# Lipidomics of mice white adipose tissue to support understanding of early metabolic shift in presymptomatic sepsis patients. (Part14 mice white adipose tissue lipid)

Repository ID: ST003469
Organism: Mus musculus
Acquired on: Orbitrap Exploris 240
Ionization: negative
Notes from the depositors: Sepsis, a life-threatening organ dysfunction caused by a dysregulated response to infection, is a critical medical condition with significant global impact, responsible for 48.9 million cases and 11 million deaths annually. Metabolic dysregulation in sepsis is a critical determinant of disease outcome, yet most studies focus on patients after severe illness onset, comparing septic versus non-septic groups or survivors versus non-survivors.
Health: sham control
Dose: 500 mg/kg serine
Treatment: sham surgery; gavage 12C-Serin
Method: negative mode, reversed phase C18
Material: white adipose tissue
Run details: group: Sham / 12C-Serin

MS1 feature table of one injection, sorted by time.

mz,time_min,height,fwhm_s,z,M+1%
803.546,13.90,7.2e4,3,-,-
1266.233,13.90,6.8e4,11,-,-
261.892,13.91,3.3e5,17,-,-
806.387,13.91,2.4e5,3,1,46
263.889,13.91,2.1e5,16,-,-
231.917,13.91,1.5e5,16,-,-
735.559,13.91,1.3e5,3,1,46
816.416,13.91,1.1e5,3,-,-
737.594,13.91,8.3e4,10,-,-
818.414,13.91,7.7e4,3,-,-
828.657,13.91,7.3e4,4,-,-
758.591,13.92,2.1e5,3,1,43
779.492,13.92,1.2e5,3,-,-
707.594,13.93,4.0e5,4,1,47
681.578,13.94,4.2e5,4,1,65
1351.171,13.94,3.0e5,5,1,87
1364.140,13.94,2.8e5,5,1,90
1429.227,13.94,1.5e5,3,1,69
1363.145,13.94,1.4e5,3,-,-
871.690,13.94,1.1e5,5,-,-
254.917,13.94,6.4e4,25,-,-
224.027,13.95,4.9e5,3,-,-
1274.307,13.95,4.7e5,3,1,79
1171.238,13.95,4.1e5,5,1,66
225.025,13.95,4.0e5,3,-,-
1093.221,13.95,4.0e5,4,-,-
1169.237,13.95,3.7e5,5,-,-
1273.305,13.95,3.6e5,3,-,-
387.097,13.95,3.6e5,3,1,40
240.058,13.95,3.4e5,3,-,-
1092.223,13.95,3.4e5,5,-,-
654.559,13.95,3.3e5,4,1,45
241.056,13.95,3.3e5,3,-,-
875.145,13.95,2.7e5,4,1,88
1095.220,13.95,2.0e5,5,-,-
203.074,13.95,1.8e5,3,-,-
1360.295,13.95,1.8e5,3,1,99
952.235,13.95,1.7e5,3,1,75
1374.185,13.95,1.7e5,3,1,47
951.234,13.95,1.6e5,3,-,-
1025.253,13.95,1.5e5,3,-,-
1121.215,13.95,1.5e5,6,-,-
582.880,13.95,1.4e5,8,-,-
1261.284,13.95,1.3e5,3,1,84
1324.175,13.95,1.3e5,3,1,94
1027.251,13.95,1.1e5,3,-,-
1267.225,13.95,1.1e5,11,-,-
201.071,13.95,1.0e5,3,-,-
790.145,13.95,9.6e4,5,-,-
1359.198,13.95,9.1e4,4,1,95
1294.195,13.95,8.9e4,3,-,-
394.891,13.95,8.8e4,8,-,-
1379.208,13.95,8.1e4,6,1,118
227.492,13.95,8.1e4,4,-,-
1432.226,13.95,8.1e4,3,-,-
504.864,13.95,7.8e4,7,-,-
729.178,13.95,7.8e4,8,-,-
732.575,13.95,7.0e4,5,-,-
631.819,13.95,6.2e4,13,-,-
294.885,13.95,5.9e4,15,-,-
203.087,13.96,4.8e5,4,-,-
567.088,13.96,3.9e5,3,-,-
1388.174,13.96,2.7e5,4,1,67
1152.189,13.96,2.4e5,4,1,113
1098.203,13.96,2.0e5,5,1,85
1387.175,13.96,2.0e5,4,-,-
1386.174,13.96,1.4e5,5,-,-
1180.202,13.96,1.1e5,5,1,89
1359.301,13.96,1.1e5,3,-,-
1396.206,13.96,1.0e5,3,1,125
1405.188,13.96,1.0e5,3,1,122
572.851,13.96,9.1e4,7,-,-
1373.181,13.96,8.8e4,6,-,-
877.215,13.96,8.4e4,4,-,-
1011.200,13.96,8.0e4,5,-,-
1362.139,13.96,7.3e4,6,-,-
489.830,13.96,5.8e4,9,-,-
1230.206,13.97,2.4e5,3,-,-
981.651,13.97,2.2e5,3,1,44
1097.205,13.97,1.7e5,5,-,-
1049.636,13.97,1.0e5,5,-,-
903.633,13.97,9.9e4,3,-,-
1156.178,13.97,9.1e4,7,-,-
644.850,13.97,9.0e4,23,-,-
1151.189,13.98,1.7e5,5,-,-
1216.128,13.98,1.6e5,4,-,-
1214.128,13.98,1.3e5,5,1,81
1162.164,13.98,7.2e4,7,-,-
836.649,13.98,6.7e4,3,-,-
1183.268,13.99,4.7e5,3,1,95
1202.193,13.99,4.6e5,3,1,115
1212.220,13.99,1.1e5,3,1,103
862.665,13.99,6.1e4,3,-,-
1184.134,14.00,4.1e5,3,1,76
1182.133,14.00,2.2e5,3,1,101
1281.099,14.00,6.7e4,14,-,-
1210.105,14.02,5.8e4,3,-,-
858.667,14.03,1.6e5,3,1,46
618.221,14.04,7.8e4,13,-,-
757.583,14.04,7.6e4,3,1,62
